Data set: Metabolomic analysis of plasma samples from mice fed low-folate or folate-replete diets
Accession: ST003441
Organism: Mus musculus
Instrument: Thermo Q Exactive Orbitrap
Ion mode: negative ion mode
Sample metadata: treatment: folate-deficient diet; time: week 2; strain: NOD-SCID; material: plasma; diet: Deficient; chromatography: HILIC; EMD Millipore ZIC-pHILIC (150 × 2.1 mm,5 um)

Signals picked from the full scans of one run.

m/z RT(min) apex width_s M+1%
348.065 5.05 2.5e5 33 14
156.076 5.05 2.3e5 20 -
418.169 5.05 1.8e5 17 -
125.900 5.05 1.5e5 19 -
329.040 5.05 6.0e4 11 -
214.092 5.05 5.9e4 21 -
417.961 5.05 3.9e4 13 -
371.188 5.05 3.7e4 22 -
425.121 5.07 9.3e4 15 29
427.030 5.07 5.5e4 14 -
363.003 5.07 5.1e4 18 -
181.048 5.07 5.0e4 7 -
135.045 5.09 1.7e5 23 -
84.009 5.09 7.7e4 18 -
279.040 5.09 6.6e4 24 -
164.017 5.09 3.8e4 20 -
410.158 5.11 2.3e5 15 20
163.041 5.11 1.3e5 18 -
420.185 5.11 9.6e4 14 -
375.161 5.11 7.6e4 33 -
267.060 5.11 7.4e4 17 -
306.059 5.11 4.2e4 24 -
130.051 5.13 1.6e5 40 -
355.017 5.13 9.7e4 21 -
190.073 5.13 4.9e4 24 -
169.062 5.13 4.1e4 30 -
307.025 5.13 4.0e4 17 -
264.001 5.15 1.3e5 17 -
427.137 5.15 6.5e4 12 -
159.030 5.15 3.9e4 19 -
94.982 5.17 6.0e4 21 -
210.045 5.17 4.2e4 20 -
94.984 5.17 3.8e4 11 -
174.041 5.19 7.5e4 19 -
325.111 5.19 5.6e4 13 -
238.044 5.21 9.0e4 15 -
175.025 5.21 8.4e4 17 -
144.067 5.21 4.4e4 26 -
216.088 5.21 3.9e4 40 -
239.040 5.23 3.4e5 15 -
279.126 5.23 6.1e4 10 -
316.022 5.23 3.9e4 13 -
317.018 5.24 1.9e5 14 -
161.063 5.24 6.0e4 17 -
261.022 5.24 5.7e4 14 -
184.062 5.24 4.1e4 92 -
172.062 5.24 3.6e4 62 -
177.023 5.26 7.3e4 15 -
142.051 5.30 1.5e5 24 -
326.125 5.30 1.1e5 27 -
155.002 5.30 3.7e4 19 -
284.126 5.32 8.9e4 46 -
162.961 5.32 4.8e4 30 -
195.014 5.32 4.1e4 14 -
117.037 5.34 1.5e5 17 -
411.091 5.34 6.5e4 32 -
132.997 5.34 5.7e4 14 -
116.040 5.34 4.0e4 14 -
110.036 5.34 3.9e4 26 -
226.084 5.38 1.2e5 18 -
133.051 5.38 1.0e5 38 -
220.977 5.38 9.6e4 16 -
443.033 5.38 5.9e4 17 -
204.914 5.38 3.9e4 29 -
110.025 5.40 5.9e4 51 -
203.869 5.40 5.3e4 65 -
194.940 5.40 5.0e4 36 -
467.142 5.40 4.9e4 25 -
292.892 5.40 4.6e4 20 -
180.034 5.42 9.7e4 62 -
150.023 5.42 4.2e4 19 -
263.023 5.46 1.8e5 17 -
253.120 5.46 1.0e5 24 -
122.968 5.50 5.5e4 97 -
188.940 5.52 4.7e4 27 -
172.098 5.54 8.4e4 26 -
766.545 5.54 3.6e4 12 -
160.062 5.56 4.3e5 21 -
258.921 5.56 3.3e5 209 -
265.148 5.56 1.3e5 48 -
419.012 5.56 8.2e4 38 -
428.289 5.56 6.7e4 20 -
343.064 5.56 4.9e4 21 -
164.036 5.56 4.9e4 22 -
305.053 5.56 4.1e4 9 -
125.900 5.58 2.0e5 32 -
465.305 5.58 1.4e5 97 -
381.044 5.58 1.2e5 7 -
826.741 5.58 9.7e4 18 -
144.046 5.58 9.2e4 22 -
328.156 5.58 6.0e4 10 -
358.881 5.58 6.0e4 28 -
396.866 5.58 5.9e4 14 -
74.025 5.58 5.3e4 18 -
194.119 5.58 4.0e4 55 -
304.053 5.60 3.9e5 17 -
134.865 5.60 3.5e5 66 -
232.925 5.60 2.9e5 32 -
89.046 5.60 2.5e5 8 -
207.078 5.60 1.4e5 14 -
136.992 5.60 7.3e4 43 -
290.182 5.60 6.5e4 15 -
386.183 5.60 5.2e4 11 -
213.077 5.60 4.5e4 71 -
279.164 5.60 3.7e4 37 -
189.058 5.62 3.8e5 13 -
214.833 5.62 3.2e5 72 -
212.835 5.62 3.1e5 60 -
169.099 5.62 2.4e5 209 -
317.052 5.62 1.7e5 21 -
190.051 5.62 1.6e5 19 -
130.092 5.62 1.5e5 7 -
216.831 5.62 1.4e5 60 -
887.565 5.62 1.2e5 94 -
257.925 5.62 1.2e5 49 -
188.061 5.62 9.1e4 10 -
857.525 5.62 8.2e4 53 -
227.023 5.62 7.9e4 12 -
311.070 5.62 7.8e4 9 -
335.903 5.62 6.8e4 14 -
129.020 5.62 5.2e4 8 -
124.041 5.62 4.9e4 12 -
338.896 5.62 4.8e4 9 -
269.103 5.62 4.6e4 65 -
223.799 5.64 4.3e5 34 -
292.141 5.64 3.0e5 25 14
173.958 5.64 1.3e5 29 -
390.158 5.64 6.8e4 12 -
227.794 5.64 6.7e4 18 -
135.945 5.64 6.1e4 195 -
130.092 5.66 2.5e5 13 -
103.015 5.66 2.1e5 13 -
272.980 5.66 1.6e5 15 -
231.049 5.66 1.3e5 13 -
381.204 5.66 9.4e4 22 -
130.048 5.66 8.7e4 16 -
134.973 5.66 5.9e4 26 -
205.072 5.66 4.9e4 25 -
479.221 5.66 4.5e4 6 -
366.964 5.68 4.4e5 17 -
283.164 5.68 3.2e5 15 -
336.899 5.68 3.2e5 20 26
347.957 5.68 2.0e5 16 -
294.766 5.68 1.3e5 53 -
426.931 5.68 1.2e5 16 -
444.941 5.68 1.1e5 15 -
258.079 5.68 1.0e5 14 -
330.943 5.68 9.9e4 14 -
341.176 5.68 9.4e4 17 -
342.135 5.68 9.2e4 10 -
174.041 5.68 5.8e4 14 -
225.796 5.70 2.6e5 31 -
131.085 5.70 1.6e5 16 -
193.072 5.70 1.4e5 13 -
825.739 5.70 1.3e5 68 -
89.015 5.70 1.3e5 9 -
133.032 5.70 1.1e5 8 -
146.061 5.70 1.1e5 15 -
231.069 5.70 8.0e4 13 -
116.035 5.70 7.4e4 29 -
193.998 5.70 6.4e4 8 -
377.143 5.70 6.1e4 22 -
368.961 5.70 5.6e4 9 -
242.102 5.70 5.5e4 7 -
230.053 5.70 4.7e4 7 -
89.003 5.72 4.0e5 12 -
89.001 5.72 2.5e5 14 -
136.101 5.72 2.4e5 16 -
89.033 5.72 1.9e5 19 -
365.968 5.72 1.8e5 10 -
211.009 5.72 1.1e5 19 -
170.080 5.72 1.0e5 20 -
237.005 5.72 6.3e4 12 -
324.094 5.72 5.8e4 12 -
208.935 5.72 5.7e4 33 -
272.973 5.74 4.3e5 16 -
221.801 5.74 3.9e5 31 -
167.058 5.74 2.4e5 360 -
289.986 5.74 2.4e5 15 -
298.990 5.74 1.5e5 12 -
206.047 5.74 1.4e5 124 -
226.969 5.74 1.3e5 14 -
199.000 5.74 1.0e5 28 -
117.056 5.74 9.2e4 20 -
350.950 5.74 6.9e4 16 -
282.110 5.74 6.8e4 22 -
148.991 5.74 6.6e4 17 -
130.093 5.76 2.6e5 10 -
187.109 5.76 1.7e5 14 -
290.983 5.76 1.6e5 15 -
262.990 5.76 8.3e4 14 -
156.067 5.76 7.5e4 16 -
235.122 5.76 5.7e4 27 -
205.868 5.76 5.7e4 65 -
826.073 5.78 2.2e5 60 113
238.128 5.78 1.2e5 79 -
172.019 5.78 9.9e4 12 -
260.083 5.78 9.7e4 17 -
223.040 5.78 9.7e4 15 -
252.965 5.78 7.6e4 14 -
213.077 5.78 5.0e4 9 -
261.079 5.80 3.3e5 17 -
114.024 5.80 2.5e5 15 -
71.014 5.80 2.0e5 19 -
177.958 5.80 1.7e5 12 -
155.947 5.80 7.5e4 36 -
925.716 5.80 7.4e4 12 -
122.968 5.80 5.6e4 26 -
192.002 5.81 2.3e5 17 -
89.020 5.81 2.2e5 17 -
89.019 5.81 2.0e5 12 -
168.050 5.81 1.9e5 255 -
182.965 5.81 9.1e4 133 -
233.084 5.81 9.0e4 15 -
261.150 5.81 7.5e4 33 -
130.931 5.81 6.8e4 125 -
156.944 5.81 5.7e4 6 -
200.062 5.83 3.2e5 13 -
89.034 5.83 1.8e5 14 -
222.016 5.83 1.4e5 5 -
146.046 5.83 1.1e5 9 -
151.040 5.85 2.8e5 17 -
243.018 5.85 2.7e5 12 -
187.052 5.85 2.6e5 9 -
763.566 5.85 1.0e5 26 -
187.028 5.85 9.8e4 17 -
301.057 5.85 9.7e4 17 -
129.020 5.85 7.6e4 5 -
169.087 5.85 6.6e4 12 -
269.213 5.85 6.3e4 28 -
179.956 5.85 5.2e4 7 -
185.869 5.85 4.8e4 21 -
114.936 5.87 4.4e5 283 -
205.833 5.87 3.7e5 82 -
107.050 5.87 8.0e4 12 -
227.794 5.87 6.5e4 11 -
141.092 5.87 5.9e4 30 -
154.088 5.87 5.4e4 41 -
202.109 5.87 5.2e4 15 -
270.102 5.89 6.4e4 20 -
170.119 5.89 5.4e4 47 -
320.896 5.89 4.4e4 18 -
100.986 5.91 9.0e4 342 -
200.105 5.91 8.9e4 20 -
220.937 5.91 7.6e4 22 -
184.098 5.91 6.7e4 11 -
277.145 5.91 5.3e4 6 -
73.030 5.93 2.2e5 20 -
207.830 5.93 1.4e5 39 -
822.581 5.93 7.3e4 28 -
247.063 5.93 5.4e4 9 -
144.111 5.93 4.5e4 61 -
764.569 5.93 4.0e4 18 -
203.835 5.95 3.3e5 40 -
162.961 5.95 4.5e4 13 -
241.218 5.95 4.2e4 26 -
135.045 5.95 4.0e4 55 -
128.036 5.97 3.7e5 10 -
280.903 5.97 7.9e4 25 -
186.906 5.97 5.8e4 7 -
152.920 5.97 3.9e4 14 -
146.966 5.99 2.7e5 8 -
273.077 5.99 8.9e4 11 -
161.885 5.99 8.4e4 12 -
112.052 5.99 4.0e4 101 -
159.887 6.01 1.3e5 13 -
215.065 6.03 5.6e4 12 -
444.200 6.03 5.5e4 16 -
235.954 6.05 2.2e5 15 -
313.931 6.05 1.8e5 14 15
324.073 6.05 6.8e4 21 -
150.921 6.07 7.8e4 14 -
194.046 6.07 5.3e4 18 -
248.060 6.09 9.3e4 23 -
235.040 6.09 6.5e4 16 -
130.128 6.09 4.9e4 12 -
132.094 6.09 3.9e4 14 -
152.003 6.11 2.9e5 16 -
334.028 6.13 6.5e4 8 -
130.093 6.15 1.4e5 16 -
330.070 6.15 9.6e4 15 -
166.062 6.15 5.7e4 24 -
329.049 6.15 4.8e4 15 -
304.053 6.17 1.6e5 11 -
130.083 6.17 1.5e5 14 -
130.083 6.17 1.5e5 11 -
136.101 6.17 1.4e5 18 -
122.073 6.17 8.8e4 19 -
181.037 6.17 8.0e4 15 -
130.094 6.17 5.6e4 15 -
305.030 6.17 3.6e4 14 -
196.867 6.19 3.8e5 166 -
289.056 6.19 3.3e5 15 14
125.900 6.19 2.6e5 46 -
478.162 6.19 1.4e5 19 -
116.035 6.19 1.4e5 15 -
198.865 6.19 9.4e4 158 -
268.071 6.19 9.3e4 15 -
406.135 6.19 8.5e4 13 -
154.062 6.19 8.4e4 18 -
448.029 6.19 5.4e4 19 -
384.153 6.19 3.8e4 8 -
173.009 6.21 1.5e5 18 -
169.018 6.21 1.2e5 14 -
178.073 6.21 1.1e5 14 -
557.138 6.21 7.3e4 12 -
157.013 6.21 5.4e4 14 -
243.135 6.21 4.7e4 30 -
342.136 6.21 4.5e4 30 -
351.057 6.21 4.3e4 14 -
343.064 6.21 4.3e4 11 -
342.168 6.21 3.6e4 40 -
116.072 6.22 3.0e5 15 -
535.155 6.22 8.8e4 14 -
206.972 6.22 5.6e4 13 -
159.030 6.22 4.4e4 16 -
543.140 6.24 5.9e4 13 -
134.049 6.26 3.3e5 6 -
132.067 6.26 4.4e4 7 -
610.228 6.26 3.8e4 6 -
111.020 6.28 4.5e5 5 -
449.025 6.28 1.9e5 19 -
161.046 6.28 1.7e5 29 -
230.115 6.28 1.7e5 16 -
269.079 6.28 1.1e5 18 -
239.060 6.28 7.6e4 29 -
425.113 6.28 4.1e4 11 -
188.037 6.28 4.0e4 20 -
396.117 6.30 1.7e5 12 20
493.146 6.30 1.5e5 13 26
320.162 6.30 1.2e5 13 -
418.099 6.30 8.1e4 11 -
297.769 6.30 5.1e4 11 -
135.945 6.30 4.0e4 118 -
141.003 6.30 3.8e4 32 -
119.035 6.32 4.3e5 15 -
126.905 6.32 3.0e5 6 -
217.083 6.32 1.5e5 12 -
150.017 6.32 1.1e5 20 -
216.969 6.32 7.2e4 18 -
225.008 6.32 5.4e4 16 -
128.042 6.32 5.1e4 12 -
113.061 6.32 4.0e4 143 -
135.971 6.32 4.0e4 22 -
221.082 6.32 3.8e4 26 -
224.804 6.34 2.0e5 12 -
226.802 6.34 1.3e5 10 -
279.060 6.34 1.2e5 14 -
303.998 6.34 8.4e4 18 -
225.088 6.34 6.2e4 19 -
295.771 6.34 5.9e4 13 -
267.036 6.34 4.9e4 14 -
183.103 6.34 4.7e4 161 -
450.027 6.34 4.3e4 15 -
471.164 6.34 4.2e4 9 -
131.010 6.34 3.7e4 10 -
215.838 6.36 2.0e5 13 -
217.836 6.36 1.1e5 13 -
300.987 6.36 1.1e5 13 -
223.009 6.36 9.9e4 10 -
960.652 6.36 5.6e4 16 -
596.124 6.36 5.3e4 19 -
74.991 6.36 5.1e4 82 -
128.074 6.36 4.9e4 13 -
386.183 6.36 4.8e4 36 -
376.090 6.36 4.6e4 14 -
527.003 6.36 4.4e4 19 -
348.023 6.36 4.2e4 11 -
228.799 6.36 4.1e4 8 -
719.221 6.36 4.0e4 9 -
173.082 6.36 4.0e4 27 -
218.967 6.36 3.9e4 15 -
190.010 6.36 3.8e4 18 -
411.128 6.36 3.7e4 7 -
311.114 6.36 3.7e4 50 -
289.141 6.38 3.4e5 16 15
379.979 6.38 1.5e5 22 -
218.046 6.38 1.2e5 14 -
580.181 6.38 9.4e4 14 -
203.159 6.38 8.7e4 8 -
129.033 6.38 8.6e4 13 -
308.015 6.38 5.6e4 22 -
883.540 6.38 4.7e4 34 -
349.008 6.38 4.5e4 10 -
408.975 6.38 4.2e4 20 -
323.010 6.38 3.7e4 10 -
380.130 6.38 3.7e4 16 -
378.965 6.38 3.7e4 7 -
886.560 6.40 3.1e5 38 52
360.124 6.40 1.4e5 29 -
374.116 6.40 1.1e5 25 -
656.234 6.40 1.0e5 13 -
857.525 6.40 8.0e4 36 55
361.968 6.40 7.0e4 19 -
74.025 6.40 5.1e4 23 -
484.994 6.40 4.8e4 28 -
121.041 6.40 4.5e4 20 -
322.115 6.40 4.4e4 7 -
466.308 6.40 4.4e4 40 -
818.256 6.40 4.3e4 12 -
